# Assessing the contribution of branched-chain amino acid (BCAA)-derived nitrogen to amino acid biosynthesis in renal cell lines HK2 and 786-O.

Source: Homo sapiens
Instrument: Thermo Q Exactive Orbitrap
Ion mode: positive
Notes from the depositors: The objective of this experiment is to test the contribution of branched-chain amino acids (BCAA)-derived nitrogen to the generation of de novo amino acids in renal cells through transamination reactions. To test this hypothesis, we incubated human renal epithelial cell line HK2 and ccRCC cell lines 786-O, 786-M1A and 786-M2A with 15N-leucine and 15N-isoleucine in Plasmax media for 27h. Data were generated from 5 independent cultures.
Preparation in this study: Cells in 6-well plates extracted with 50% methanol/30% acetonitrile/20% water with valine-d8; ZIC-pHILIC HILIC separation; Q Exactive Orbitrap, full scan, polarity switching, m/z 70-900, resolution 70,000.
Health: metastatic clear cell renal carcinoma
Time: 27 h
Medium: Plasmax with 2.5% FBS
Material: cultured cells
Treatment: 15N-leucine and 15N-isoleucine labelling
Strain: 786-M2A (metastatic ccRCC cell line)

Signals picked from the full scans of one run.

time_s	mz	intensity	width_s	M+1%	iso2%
682	212.032	9.9e4	15	-	-
682	156.101	9.8e4	8	-	-
682	206.146	9.4e4	21	-	-
682	203.955	9.2e4	11	-	-
684	142.122	1.9e5	401	-	-
684	227.102	1.6e5	154	-	-
684	173.021	1.5e5	10	-	-
684	101.109	1.2e5	13	-	-
684	129.077	1.2e5	13	-	-
685	405.198	2.2e5	62	-	-
685	255.064	1.5e5	9	-	-
685	614.481	8.7e4	34	-	-
686	125.107	1.9e5	178	-	-
686	141.138	1.6e5	26	-	-
686	354.284	1.4e5	149	-	-
686	274.909	1.1e5	5	-	-
686	131.081	9.6e4	14	-	-
686	370.170	8.9e4	19	-	-
687	136.075	9.8e5	122	-	-
687	190.992	2.7e5	11	-	-
687	234.087	1.6e5	24	-	-
687	276.118	1.4e5	16	-	-
687	100.116	1.2e5	20	-	-
689	98.984	8.5e5	32	-	-
689	184.095	3.2e5	10	-	-
689	212.974	1.8e5	10	-	-
689	241.030	1.7e5	15	-	-
689	452.393	1.4e5	80	-	-
689	402.079	1.2e5	6	-	-
689	252.966	9.6e4	9	-	-
689	610.231	9.3e4	14	-	-
689	100.101	9.3e4	13	-	-
690	348.989	1.8e5	18	-	-
690	260.052	1.5e5	14	-	-
690	191.066	1.1e5	6	-	-
691	84.044	1.0e6	19	-	-
691	275.103	8.7e5	39	10	-
691	378.070	2.0e5	10	-	-
691	245.060	1.8e5	9	-	-
691	300.201	1.4e5	143	-	-
691	300.036	1.4e5	10	-	-
691	144.138	1.2e5	14	-	-
691	408.367	1.2e5	39	-	-
691	218.062	1.2e5	34	-	-
691	158.173	1.1e5	14	-	-
691	383.115	1.0e5	5	-	-
691	511.095	8.6e4	7	-	-
692	348.069	4.9e5	22	-	-
692	112.050	3.5e5	13	-	-
692	178.058	1.9e5	25	-	-
692	402.144	1.4e5	9	-	-
692	214.969	1.3e5	12	-	-
692	144.993	1.3e5	20	-	-
692	538.161	1.2e5	11	-	-
694	250.093	2.7e5	18	-	-
694	234.089	2.0e5	18	-	-
694	301.070	1.7e5	11	-	-
694	496.419	1.2e5	5	-	-
694	420.161	1.1e5	10	-	-
695	431.071	6.6e5	10	-	-
695	199.084	2.3e5	14	-	-
695	308.063	2.0e5	9	-	-
695	82.052	1.3e5	13	-	-
695	423.033	1.1e5	9	-	-
695	145.133	1.1e5	18	-	-
695	105.042	1.0e5	29	-	-
695	299.093	9.6e4	18	-	-
695	126.054	8.5e4	10	-	-
696	401.139	8.3e5	18	-	-
696	298.096	3.2e5	29	-	-
696	217.069	2.0e5	27	-	-
696	224.136	1.5e5	9	-	-
696	283.164	1.2e5	5	-	-
696	260.196	9.9e4	9	-	-
696	188.211	9.7e4	18	-	-
698	138.055	7.3e5	11	-	-
698	364.120	1.7e5	14	-	-
698	184.052	1.4e5	13	-	-
698	237.075	1.2e5	14	-	-
698	349.066	1.2e5	24	-	-
698	338.265	1.1e5	19	-	-
698	199.179	1.0e5	179	-	-
698	184.107	1.0e5	13	-	-
698	247.166	9.8e4	27	-	-
698	176.091	8.5e4	9	-	-
699	630.069	9.0e5	13	34	10
699	193.094	6.9e5	23	-	-
699	422.035	6.6e5	10	-	-
699	168.065	1.8e5	11	-	-
699	184.006	1.3e5	13	-	-
699	126.055	1.2e5	14	-	-
699	251.090	1.1e5	6	-	-
699	234.112	9.6e4	18	-	-
699	129.102	9.1e4	89	-	-
700	652.051	4.3e5	13	39	-
700	405.008	3.9e5	10	-	-
700	674.032	2.8e5	14	37	-
700	184.096	2.3e5	10	-	-
700	425.043	1.2e5	32	-	-
700	646.034	1.0e5	5	-	-
700	201.159	8.8e4	38	-	-
701	144.065	2.7e5	14	-	-
701	402.136	1.4e5	10	-	-
701	262.150	1.1e5	9	-	-
701	114.055	1.0e5	104	-	-
703	209.068	8.6e4	16	-	-
704	122.081	2.6e5	68	-	-
704	215.163	1.2e5	138	-	-
704	611.183	1.0e5	86	-	-
705	324.058	4.9e5	11	-	-
705	615.153	3.3e5	11	28	-
705	89.071	2.2e5	184	-	-
705	432.067	1.1e5	39	-	-
705	364.341	9.3e4	32	-	-
706	274.091	2.1e5	9	-	-
706	292.102	1.7e5	10	-	-
706	157.097	1.0e5	135	-	-
706	374.856	9.9e4	9	-	-
708	84.044	1.1e6	27	-	-
708	141.113	1.1e6	224	-	-
708	88.075	9.1e5	11	-	-
708	254.173	1.0e5	72	-	-
709	202.921	3.8e5	19	-	-
709	86.096	3.8e5	22	-	-
709	203.223	2.2e5	59	-	-
709	274.909	1.9e5	16	-	-
709	413.265	1.3e5	47	-	-
709	137.079	1.0e5	113	-	-
710	309.203	5.2e5	25	-	-
710	234.917	3.1e5	18	-	-
710	106.086	2.9e5	192	-	-
710	190.049	2.1e5	125	-	-
712	168.946	1.7e5	19	-	-
712	104.100	9.4e4	14	-	-
712	144.927	9.1e4	16	-	-
712	112.070	9.1e4	29	-	-
713	129.138	7.7e5	62	-	-
713	104.096	2.6e5	14	-	-
713	105.104	2.4e5	15	-	-
713	350.986	1.6e5	43	-	-
713	104.137	1.4e5	5	-	-
713	104.115	1.3e5	15	-	-
713	308.885	1.2e5	16	-	-
713	182.084	1.2e5	13	-	-
713	228.268	1.0e5	116	-	-
713	143.039	1.0e5	19	-	-
713	166.064	8.6e4	19	-	-
714	147.168	4.9e5	62	-	-
714	268.892	2.1e5	16	-	-
714	198.185	1.5e5	133	-	-
714	137.984	1.2e5	24	-	-
715	232.140	5.7e5	12	-	-
715	335.073	3.9e5	10	-	-
715	310.234	3.7e5	57	22	-
715	116.107	1.4e5	152	-	-
715	162.929	1.3e5	19	-	-
715	203.955	1.1e5	20	-	-
717	88.075	8.3e5	10	-	-
717	200.974	2.6e5	8	-	-
717	335.157	1.6e5	58	-	-
717	158.165	1.2e5	30	-	-
717	92.070	1.1e5	13	-	-
717	310.206	9.8e4	20	-	-
717	159.149	8.8e4	61	-	-
717	153.091	8.4e4	71	-	-
718	104.111	3.5e5	8	-	-
718	178.992	3.2e5	8	-	-
718	112.112	2.6e5	63	-	-
718	115.094	2.3e5	147	-	-
718	240.966	2.0e5	8	-	-
718	104.094	1.6e5	9	-	-
718	306.938	1.4e5	6	-	-
718	104.112	1.2e5	13	-	-
719	279.685	6.1e5	11	33	-
719	156.138	3.8e5	397	-	-
719	147.162	3.3e5	57	-	-
719	160.180	1.8e5	47	-	-
719	316.187	1.5e5	19	-	-
719	388.253	9.3e4	72	-	-
720	348.028	1.2e5	140	-	-
720	277.094	9.4e4	13	-	-
720	204.134	8.9e4	8	-	-
722	290.145	2.5e5	5	-	-
722	342.201	1.9e5	6	-	-
722	302.146	1.4e5	29	-	-
723	263.123	5.6e5	5	-	-
723	268.103	9.2e4	8	-	-
724	130.050	1.1e6	36	-	-
724	309.087	9.3e5	35	-	-
724	147.076	5.8e5	31	-	-
724	132.115	2.4e5	13	-	-
724	102.055	1.6e5	48	-	-
724	131.047	1.6e5	34	-	-
724	171.076	1.4e5	34	-	-
724	450.017	1.3e5	33	-	-
724	170.096	1.2e5	114	-	-
724	639.123	1.2e5	8	-	-
724	184.066	1.1e5	13	-	-
724	247.047	1.1e5	75	-	-
724	614.482	9.6e4	29	-	-
